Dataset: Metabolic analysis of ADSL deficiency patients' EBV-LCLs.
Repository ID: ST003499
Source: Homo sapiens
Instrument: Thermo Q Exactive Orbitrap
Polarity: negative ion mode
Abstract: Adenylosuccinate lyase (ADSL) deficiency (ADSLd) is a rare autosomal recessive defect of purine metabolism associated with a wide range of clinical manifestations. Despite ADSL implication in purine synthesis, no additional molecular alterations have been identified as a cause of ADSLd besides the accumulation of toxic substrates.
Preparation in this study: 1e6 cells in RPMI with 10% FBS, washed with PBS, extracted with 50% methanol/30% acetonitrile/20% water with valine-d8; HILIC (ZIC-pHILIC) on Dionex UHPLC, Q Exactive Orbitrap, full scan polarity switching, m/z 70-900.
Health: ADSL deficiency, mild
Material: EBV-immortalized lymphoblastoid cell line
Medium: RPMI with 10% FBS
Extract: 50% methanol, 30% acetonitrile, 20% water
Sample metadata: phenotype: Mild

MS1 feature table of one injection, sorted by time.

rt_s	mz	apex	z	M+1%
77	388.253	1.0e5	-	-
77	739.513	8.8e4	-	-
77	365.343	7.9e4	-	-
77	728.561	7.4e4	-	-
78	722.515	5.8e5	1	39
78	750.544	4.6e5	1	53
78	714.509	3.3e5	-	-
78	291.200	3.3e5	-	-
78	684.428	2.8e5	-	-
78	125.900	2.6e5	-	-
78	700.438	2.5e5	1	45
78	277.184	2.0e5	-	-
78	770.570	1.8e5	-	-
78	714.455	1.7e5	-	-
78	896.603	1.5e5	-	-
78	367.359	1.4e5	-	-
79	716.525	6.4e5	1	41
79	844.573	5.4e5	1	48
79	849.607	4.6e5	1	32
79	441.253	4.1e5	1	27
79	872.604	3.4e5	1	53
79	686.422	3.0e5	1	44
79	96.959	2.3e5	-	-
79	485.280	2.3e5	-	-
79	740.526	2.2e5	1	45
79	655.423	2.2e5	1	44
79	279.127	2.1e5	-	-
79	327.149	2.0e5	-	-
79	724.529	1.9e5	-	-
79	688.494	1.8e5	-	-
79	79.956	1.8e5	-	-
79	556.449	1.8e5	-	-
79	894.589	1.6e5	1	60
79	645.451	1.5e5	-	-
79	802.564	1.4e5	-	-
79	816.542	1.4e5	1	62
79	267.233	1.3e5	-	-
79	326.234	1.3e5	-	-
79	828.578	1.3e5	-	-
79	830.594	1.3e5	-	-
79	892.573	1.2e5	-	-
79	720.497	1.2e5	-	-
79	307.265	1.0e5	-	-
79	832.609	1.0e5	-	-
79	508.474	9.3e4	-	-
79	671.468	9.1e4	-	-
79	835.591	8.3e4	-	-
79	251.149	8.3e4	-	-
79	71.159	8.1e4	-	-
81	253.218	5.8e5	1	19
81	698.559	5.2e5	1	44
81	269.249	4.1e5	1	22
81	297.244	4.0e5	-	-
81	374.226	3.8e5	-	-
81	185.082	3.8e5	-	-
81	870.588	3.7e5	1	66
81	321.221	3.7e5	-	-
81	806.592	3.1e5	-	-
81	279.233	2.9e5	-	-
81	842.557	2.9e5	1	55
81	868.573	2.9e5	1	60
81	806.559	2.4e5	-	-
81	772.530	2.4e5	-	-
81	281.143	2.1e5	-	-
81	96.960	1.6e5	-	-
81	811.500	1.5e5	-	-
81	534.490	1.5e5	-	-
81	646.616	1.4e5	-	-
81	311.100	1.3e5	-	-
81	833.576	1.1e5	-	-
81	854.594	1.1e5	-	-
81	397.333	8.3e4	-	-
82	420.251	6.8e5	1	26
82	251.096	6.4e5	-	-
82	271.228	3.6e5	1	24
82	778.562	3.4e5	1	41
82	804.578	2.8e5	1	45
82	299.260	2.7e5	-	-
82	269.212	2.7e5	-	-
82	866.557	1.8e5	1	45
82	209.086	1.7e5	-	-
82	672.407	1.2e5	-	-
82	358.213	1.1e5	-	-
82	715.513	1.0e5	-	-
82	699.499	1.0e5	-	-
82	852.577	8.4e4	-	-
82	183.139	7.8e4	-	-
82	141.056	7.8e4	-	-
82	221.155	7.0e4	-	-
83	93.564	2.4e5	-	-
83	874.620	2.4e5	1	60
83	213.186	2.4e5	-	-
83	248.080	2.0e5	-	-
83	315.254	1.9e5	-	-
83	738.494	1.9e5	-	-
83	313.239	1.6e5	-	-
83	221.131	1.6e5	-	-
83	289.179	9.0e4	-	-
84	253.145	6.0e5	-	-
84	239.060	4.7e5	-	-
84	269.140	2.7e5	-	-
84	832.573	1.8e5	-	-
84	239.130	1.7e5	-	-
84	207.139	1.6e5	-	-
84	780.541	1.5e5	-	-
84	807.560	1.2e5	-	-
84	768.529	1.1e5	-	-
84	761.548	9.4e4	-	-
84	726.546	8.7e4	-	-
84	215.165	6.9e4	-	-
86	763.563	6.6e5	1	43
86	417.251	5.0e5	1	25
86	193.100	4.9e5	-	-
86	780.578	1.8e5	-	-
86	388.156	1.7e5	-	-
86	374.277	1.7e5	-	-
86	860.609	1.3e5	1	54
86	410.223	1.2e5	-	-
86	114.936	1.1e5	-	-
86	240.059	1.0e5	-	-
86	169.123	8.7e4	-	-
86	736.532	8.4e4	-	-
87	205.160	3.7e5	-	-
87	211.134	2.8e5	-	-
87	311.187	2.7e5	-	-
87	599.321	2.5e5	1	36
87	700.530	2.0e5	-	-
87	498.291	1.8e5	-	-
87	223.029	1.6e5	-	-
87	374.320	1.6e5	-	-
87	807.597	1.5e5	-	-
87	213.150	1.4e5	-	-
87	834.587	1.3e5	-	-
87	130.931	1.3e5	-	-
87	122.025	1.1e5	-	-
87	597.306	1.0e5	-	-
87	285.207	8.0e4	-	-
87	255.160	7.4e4	-	-
87	434.267	7.1e4	-	-
88	480.310	3.6e5	1	29
88	436.284	2.7e5	-	-
88	273.135	2.0e5	-	-
88	163.062	1.9e5	-	-
88	199.134	1.5e5	-	-
88	478.295	1.2e5	-	-
88	299.187	8.4e4	-	-
88	325.167	8.0e4	-	-
88	466.331	6.7e4	-	-
89	708.346	2.5e5	-	-
89	155.108	1.4e5	-	-
89	343.213	1.1e5	-	-
89	173.118	8.1e4	-	-
89	831.596	6.4e4	-	-
91	464.315	1.6e5	-	-
91	374.170	1.5e5	-	-
91	211.098	1.2e5	-	-
91	153.092	1.0e5	-	-
91	253.108	9.1e4	-	-
91	331.176	8.1e4	-	-
91	221.082	7.9e4	-	-
91	295.119	6.5e4	-	-
92	556.327	4.1e5	1	28
92	307.112	2.9e5	-	-
92	582.343	2.4e5	-	-
92	584.358	2.4e5	-	-
92	448.308	1.5e5	-	-
92	260.129	1.1e5	-	-
92	452.279	1.0e5	-	-
92	386.183	1.0e5	-	-
92	317.161	9.7e4	-	-
92	166.040	8.5e4	-	-
93	185.118	1.4e5	-	-
93	542.347	1.0e5	-	-
93	369.313	8.2e4	-	-
93	72.009	6.7e4	-	-
94	239.093	1.4e5	-	-
94	791.545	1.1e5	-	-
94	116.935	4.7e4	-	-
96	171.103	7.0e5	-	-
96	125.900	3.1e5	-	-
96	341.281	2.9e5	-	-
96	229.108	1.8e5	-	-
96	381.204	1.6e5	-	-
96	305.176	8.7e4	-	-
96	181.087	8.5e4	-	-
96	139.077	6.8e4	-	-
97	269.103	1.8e5	-	-
97	167.071	1.1e5	-	-
97	330.172	8.8e4	-	-
97	99.020	5.6e4	-	-
98	215.093	6.9e5	-	-
98	201.077	6.9e5	-	-
98	236.093	5.9e5	-	-
98	245.103	5.5e5	-	-
98	213.077	3.5e5	-	-
98	199.061	3.3e5	-	-
98	227.093	3.2e5	-	-
98	226.109	2.6e5	-	-
98	257.103	2.5e5	-	-
98	271.119	2.4e5	-	-
98	243.124	2.2e5	-	-
98	241.108	2.1e5	-	-
98	259.119	2.1e5	-	-
98	227.129	2.1e5	-	-
98	287.114	2.0e5	-	-
98	259.082	1.9e5	-	-
98	273.098	1.9e5	-	-
98	199.098	1.8e5	-	-
98	243.160	1.8e5	-	-
98	301.130	1.8e5	-	-
98	315.182	1.7e5	-	-
98	313.130	1.7e5	-	-
98	233.103	1.7e5	-	-
98	185.046	1.6e5	-	-
98	257.140	1.6e5	-	-
98	255.088	1.6e5	-	-
98	299.114	1.5e5	-	-
98	283.155	1.5e5	-	-
98	283.119	1.5e5	-	-
98	301.166	1.5e5	-	-
98	275.114	1.5e5	-	-
98	241.072	1.5e5	-	-
98	183.103	1.4e5	-	-
98	299.150	1.4e5	-	-
98	187.098	1.4e5	-	-
98	285.135	1.4e5	-	-
98	241.145	1.4e5	-	-
98	225.077	1.4e5	-	-
98	197.082	1.3e5	-	-
98	211.061	1.3e5	-	-
98	183.066	1.3e5	-	-
98	267.124	1.3e5	-	-
98	315.145	1.3e5	-	-
98	229.145	1.3e5	-	-
98	289.130	1.3e5	-	-
98	285.098	1.3e5	-	-
98	287.150	1.3e5	-	-
98	223.109	1.2e5	-	-
98	255.124	1.2e5	-	-
98	612.378	1.2e5	-	-
98	297.135	1.2e5	-	-
98	182.046	1.1e5	-	-
98	203.056	1.1e5	-	-
98	329.125	1.1e5	-	-
98	317.125	1.1e5	-	-
98	331.141	1.0e5	-	-
98	198.077	9.4e4	-	-
98	187.007	9.4e4	-	-
98	225.114	9.3e4	-	-
98	125.061	9.0e4	-	-
98	245.139	8.7e4	-	-
98	151.076	8.0e4	-	-
98	271.155	7.5e4	-	-
98	137.061	7.3e4	-	-
98	213.114	7.2e4	-	-
98	153.056	7.1e4	-	-
98	123.045	6.4e4	-	-
98	159.103	6.4e4	-	-
98	209.082	5.1e4	-	-
99	188.093	6.3e5	-	-
99	186.114	5.3e5	-	-
99	143.916	4.5e5	-	-
99	156.067	4.3e5	-	-
99	231.088	3.7e5	-	-
99	187.061	3.6e5	-	-
99	243.087	3.1e5	-	-
99	170.082	2.9e5	-	-
99	220.065	2.5e5	-	-
99	229.072	2.5e5	-	-
99	242.104	2.3e5	-	-
99	247.082	2.1e5	-	-
99	142.051	2.0e5	-	-
99	215.056	1.9e5	-	-
99	217.072	1.9e5	-	-
99	158.082	1.8e5	-	-
99	189.077	1.8e5	-	-
99	159.066	1.7e5	-	-
99	310.130	1.6e5	-	-
99	311.114	1.5e5	-	-
99	215.129	1.5e5	-	-
99	217.108	1.4e5	-	-
99	203.093	1.4e5	-	-
99	172.098	1.4e5	-	-
99	186.077	1.3e5	-	-
99	173.082	1.3e5	-	-
99	240.124	1.3e5	-	-
99	199.007	1.2e5	-	-
99	240.088	1.2e5	-	-
99	271.083	1.1e5	-	-
99	492.181	1.0e5	-	-
99	149.061	9.4e4	-	-
99	117.929	9.3e4	-	-
99	188.035	9.3e4	-	-
99	169.051	8.5e4	-	-
99	172.062	8.0e4	-	-
99	234.098	7.3e4	-	-
99	139.040	7.2e4	-	-
99	282.099	7.1e4	-	-
99	227.056	5.3e4	-	-
101	176.039	5.1e5	1	8
101	184.062	3.3e5	-	-
101	261.098	1.0e5	-	-
102	161.046	3.1e5	-	-
102	244.119	2.6e5	-	-
102	99.926	1.6e5	-	-
102	123.057	1.2e5	-	-
102	147.066	7.3e4	-	-
103	165.019	6.9e5	-	-
103	193.072	3.2e5	-	-
103	175.061	2.5e5	-	-
103	191.083	1.3e5	-	-
103	544.351	1.0e5	-	-
103	189.041	7.9e4	-	-
103	257.067	5.4e4	-	-
103	192.103	5.0e4	-	-
103	171.078	4.8e4	-	-
104	140.072	5.3e5	-	-
104	147.030	3.8e5	-	-
104	156.943	1.4e5	-	-
104	118.051	1.1e5	-	-
104	174.077	8.7e4	-	-
104	281.099	8.4e4	-	-
104	222.915	6.8e4	-	-
106	179.056	9.7e4	-	-
106	205.072	9.1e4	-	-
106	412.219	5.3e4	-	-
107	164.035	2.4e5	-	-
107	196.867	1.2e5	-	-
107	94.993	1.2e5	-	-
107	116.035	9.2e4	-	-
107	146.046	6.4e4	-	-
107	111.009	6.2e4	-	-
107	103.015	5.9e4	-	-
107	163.076	4.8e4	-	-
108	125.900	3.5e5	-	-
108	127.897	1.3e5	-	-
108	84.991	6.8e4	-	-
108	88.004	5.3e4	-	-
108	456.170	5.2e4	-	-
109	192.034	1.1e5	-	-
109	194.869	8.5e4	-	-
109	205.832	6.8e4	-	-
109	203.835	6.7e4	-	-
109	222.765	6.4e4	-	-
109	214.833	5.3e4	-	-
111	170.997	6.7e5	-	-
111	90.971	5.5e5	-	-
111	137.036	2.3e5	-	-
111	134.865	1.3e5	-	-
111	190.072	9.5e4	-	-
111	220.083	8.9e4	-	-
111	120.046	8.1e4	-	-
111	96.960	7.2e4	-	-
111	454.172	6.8e4	-	-
111	172.992	5.4e4	-	-
111	114.936	4.9e4	-	-
112	125.900	2.6e5	-	-
113	144.067	9.4e4	-	-
113	140.986	4.7e4	-	-
114	95.980	3.7e5	-	-
114	438.244	2.1e5	-	-
114	219.184	1.1e5	-	-
116	149.046	5.9e4	-	-
116	834.587	5.4e4	-	-
118	724.529	5.6e4	-	-
118	118.005	5.2e4	-	-
119	72.009	7.2e4	-	-
121	94.038	3.3e5	-	-
121	104.987	8.4e4	-	-
121	301.130	6.0e4	-	-
121	83.036	5.9e4	-	-
121	480.310	5.6e4	-	-
122	139.023	8.9e4	-	-
123	98.949	1.3e5	-	-
123	141.924	6.1e4	-	-
124	75.002	3.8e5	-	-
124	213.114	5.5e4	-	-
126	219.164	1.3e5	-	-
126	97.041	7.8e4	-	-
126	313.079	6.8e4	-	-
126	285.135	6.5e4	-	-
127	193.087	6.7e4	-	-
127	163.040	5.9e4	-	-
128	103.999	7.0e5	-	-
128	219.141	7.9e4	-	-
128	182.046	5.8e4	-	-
129	219.187	1.1e5	-	-
129	188.035	9.9e4	-	-
129	371.067	7.0e4	-	-
129	235.121	6.2e4	-	-
129	131.013	6.2e4	-	-
131	114.936	1.9e5	-	-
131	169.066	9.4e4	-	-
131	171.031	8.2e4	-	-
131	243.124	7.8e4	-	-
131	208.098	7.6e4	-	-
131	315.058	7.3e4	-	-
131	130.059	6.2e4	-	-
132	103.999	6.4e5	-	-
132	202.109	3.1e5	-	-
